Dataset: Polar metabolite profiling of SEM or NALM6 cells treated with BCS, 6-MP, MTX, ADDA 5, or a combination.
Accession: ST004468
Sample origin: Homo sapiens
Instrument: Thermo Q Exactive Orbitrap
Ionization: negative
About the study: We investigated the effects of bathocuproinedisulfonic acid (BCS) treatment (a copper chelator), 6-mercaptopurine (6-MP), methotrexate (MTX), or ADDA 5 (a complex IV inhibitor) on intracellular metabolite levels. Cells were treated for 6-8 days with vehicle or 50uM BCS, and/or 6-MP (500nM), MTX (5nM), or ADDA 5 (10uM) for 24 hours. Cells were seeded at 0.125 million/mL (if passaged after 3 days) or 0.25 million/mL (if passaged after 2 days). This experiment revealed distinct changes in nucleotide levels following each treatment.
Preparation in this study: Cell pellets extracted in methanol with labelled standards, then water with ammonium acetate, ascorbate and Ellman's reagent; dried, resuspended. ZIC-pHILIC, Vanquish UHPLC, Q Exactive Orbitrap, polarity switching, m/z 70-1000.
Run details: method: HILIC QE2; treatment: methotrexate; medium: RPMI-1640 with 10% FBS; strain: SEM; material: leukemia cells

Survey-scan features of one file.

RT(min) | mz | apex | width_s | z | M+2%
11.28 | 104.036 | 3.3e5 | 12 | - | -
11.28 | 346.056 | 2.2e5 | 13 | - | -
11.28 | 176.021 | 2.0e5 | 10 | - | -
11.28 | 757.967 | 2.0e5 | 12 | - | -
11.30 | 266.052 | 2.8e5 | 12 | - | -
11.30 | 380.064 | 2.0e5 | 15 | - | -
11.30 | 134.989 | 7.6e5 | 6 | - | -
11.33 | 363.038 | 4.3e5 | 20 | - | -
11.33 | 291.083 | 3.5e5 | 40 | 1 | -
11.33 | 143.109 | 3.1e5 | 549 | - | -
11.33 | 438.022 | 2.4e5 | 34 | - | -
11.35 | 334.041 | 3.0e5 | 14 | - | -
11.35 | 368.008 | 7.2e5 | 12 | - | -
11.35 | 135.072 | 6.8e5 | 12 | - | -
11.35 | 99.009 | 5.8e5 | 10 | - | -
11.35 | 335.073 | 5.4e5 | 14 | 1 | -
11.35 | 71.014 | 3.1e5 | 7 | - | -
11.37 | 309.046 | 3.6e5 | 15 | 1 | -
11.38 | 228.997 | 9.7e5 | 37 | - | -
11.38 | 459.001 | 3.8e5 | 28 | 1 | -
11.38 | 317.015 | 3.2e5 | 13 | 1 | -
11.40 | 132.032 | 1.6e6 | 13 | - | -
11.40 | 175.037 | 1.1e6 | 10 | 1 | -
11.40 | 241.012 | 5.6e5 | 11 | - | -
11.40 | 199.991 | 2.0e5 | 36 | - | -
11.43 | 96.960 | 7.0e5 | 25 | - | -
11.43 | 157.013 | 5.5e5 | 47 | - | -
11.45 | 357.970 | 5.0e5 | 14 | - | -
11.47 | 261.948 | 9.9e5 | 17 | 1 | 8
11.47 | 372.003 | 2.9e5 | 13 | - | -
11.48 | 351.038 | 1.4e6 | 43 | - | -
11.48 | 201.053 | 1.1e6 | 12 | 1 | -
11.48 | 119.000 | 8.2e5 | 4 | - | -
11.50 | 94.981 | 2.8e6 | 87 | - | -
11.50 | 135.073 | 3.7e5 | 10 | - | -
11.50 | 190.037 | 1.8e5 | 64 | - | -
11.52 | 341.073 | 9.9e5 | 12 | 1 | -
11.52 | 135.027 | 5.8e5 | 6 | - | -
11.52 | 71.014 | 2.7e5 | 34 | - | -
11.52 | 214.017 | 2.4e5 | 34 | - | -
11.52 | 81.046 | 1.8e5 | 290 | - | -
11.52 | 116.037 | 1.7e5 | 90 | - | -
11.54 | 303.083 | 1.1e6 | 12 | 1 | -
11.55 | 128.000 | 2.6e6 | 40 | 1 | -
11.55 | 134.990 | 3.6e5 | 13 | - | -
11.55 | 154.976 | 2.5e5 | 13 | - | -
11.57 | 285.073 | 7.3e5 | 10 | 1 | -
11.57 | 421.043 | 9.2e5 | 23 | - | -
11.57 | 99.009 | 5.3e5 | 7 | - | -
11.57 | 403.032 | 4.4e5 | 22 | - | -
11.57 | 451.073 | 2.8e5 | 19 | 1 | -
11.57 | 135.074 | 2.3e5 | 6 | - | -
11.57 | 78.959 | 1.9e5 | 6 | - | -
11.57 | 362.996 | 1.7e5 | 12 | - | -
11.59 | 237.026 | 3.8e5 | 27 | - | -
11.60 | 257.981 | 1.8e6 | 3 | 1 | 18
11.60 | 206.031 | 9.3e5 | 18 | 1 | -
11.60 | 391.033 | 8.2e5 | 4 | 1 | -
11.60 | 188.021 | 6.8e5 | 40 | 1 | -
11.60 | 364.991 | 2.8e5 | 4 | - | -
11.60 | 402.011 | 2.8e5 | 12 | - | -
11.60 | 138.987 | 2.8e5 | 6 | - | -
11.60 | 303.017 | 2.4e5 | 5 | - | -
11.60 | 277.057 | 2.3e5 | 18 | - | -
11.60 | 307.989 | 2.3e5 | 5 | - | -
11.60 | 135.058 | 2.1e5 | 87 | - | -
11.60 | 276.072 | 2.0e5 | 3 | - | -
11.60 | 390.037 | 2.0e5 | 5 | - | -
11.60 | 275.088 | 1.9e5 | 10 | - | -
11.60 | 229.987 | 1.9e5 | 6 | - | -
11.60 | 602.988 | 1.8e5 | 4 | - | -
11.60 | 360.058 | 1.7e5 | 22 | - | -
11.62 | 404.028 | 1.8e6 | 21 | 1 | -
11.62 | 334.010 | 1.2e6 | 11 | - | -
11.62 | 135.026 | 5.0e5 | 9 | - | -
11.62 | 334.022 | 4.0e5 | 10 | 1 | -
11.62 | 423.039 | 3.3e5 | 18 | - | -
11.62 | 246.990 | 2.2e5 | 9 | - | -
11.62 | 144.032 | 2.1e5 | 46 | - | -
11.62 | 368.977 | 1.8e5 | 10 | - | -
11.65 | 99.009 | 5.4e5 | 6 | - | -
11.65 | 359.073 | 4.6e5 | 19 | 1 | 8
11.65 | 72.993 | 4.3e5 | 25 | - | -
11.65 | 316.012 | 1.8e5 | 10 | - | -
11.67 | 149.010 | 7.8e5 | 13 | - | -
11.67 | 263.022 | 5.1e5 | 12 | 1 | -
11.67 | 488.050 | 3.9e5 | 19 | - | -
11.67 | 158.011 | 2.4e5 | 42 | - | -
11.67 | 365.018 | 2.3e5 | 10 | - | -
11.69 | 304.982 | 4.7e5 | 50 | - | -
11.70 | 235.046 | 3.5e5 | 14 | - | -
11.70 | 254.979 | 2.8e5 | 15 | - | -
11.70 | 293.050 | 2.7e5 | 21 | - | -
11.70 | 335.043 | 2.6e5 | 18 | - | -
11.70 | 350.054 | 1.8e5 | 15 | - | -
11.70 | 397.062 | 1.7e5 | 24 | - | -
11.72 | 517.997 | 1.8e5 | 23 | - | -
11.72 | 88.004 | 3.0e5 | 88 | - | -
11.72 | 265.057 | 2.0e5 | 12 | - | -
11.72 | 395.028 | 1.7e5 | 13 | - | -
